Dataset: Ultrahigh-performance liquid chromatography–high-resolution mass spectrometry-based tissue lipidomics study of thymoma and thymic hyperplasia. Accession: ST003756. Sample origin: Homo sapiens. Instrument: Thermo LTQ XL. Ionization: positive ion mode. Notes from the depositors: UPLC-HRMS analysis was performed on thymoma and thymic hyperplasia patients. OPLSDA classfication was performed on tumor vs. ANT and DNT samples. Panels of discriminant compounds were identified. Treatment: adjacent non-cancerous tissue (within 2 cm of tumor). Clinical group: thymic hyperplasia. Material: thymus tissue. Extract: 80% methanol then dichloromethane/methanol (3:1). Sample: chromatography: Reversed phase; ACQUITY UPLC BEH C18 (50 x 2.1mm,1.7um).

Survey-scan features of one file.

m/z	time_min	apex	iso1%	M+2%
168.016	11.09	3.1e3	-	-
384.335	11.11	1.3e4	-	-
102.126	11.11	8.3e3	-	-
384.367	11.11	5.0e3	-	-
286.927	11.11	4.0e3	-	-
662.570	11.11	3.2e3	-	-
121.124	11.11	2.9e3	-	-
383.399	11.12	4.2e3	-	-
656.572	11.12	3.4e3	-	-
798.635	11.12	3.2e3	61	-
200.150	11.14	6.6e3	-	-
790.644	11.14	6.0e3	-	-
428.393	11.14	4.0e3	-	-
685.207	11.16	3.3e3	-	-
428.340	11.16	3.1e3	-	-
157.134	11.17	8.0e3	-	-
305.303	11.17	4.6e3	-	-
644.597	11.17	4.3e3	-	-
816.637	11.19	7.6e3	-	-
788.658	11.19	5.8e3	-	-
816.651	11.19	3.4e3	-	-
111.091	11.21	4.2e4	-	-
429.433	11.21	5.0e3	-	-
769.555	11.21	3.4e3	-	-
645.600	11.21	3.2e3	-	-
863.852	11.24	4.4e3	65	-
429.396	11.26	1.4e4	-	-
600.518	11.30	4.8e3	-	-
567.553	11.30	3.9e3	-	-
628.550	11.31	7.6e3	32	-
800.599	11.31	3.6e3	-	-
429.385	11.33	5.8e3	-	-
385.361	11.33	3.3e3	-	-
796.597	11.33	3.0e3	-	-
596.597	11.33	2.9e3	-	-
384.337	11.35	1.5e4	-	-
227.165	11.35	5.1e3	-	-
339.333	11.37	4.0e3	-	-
128.070	11.37	2.9e3	-	-
754.575	11.38	4.7e4	38	12
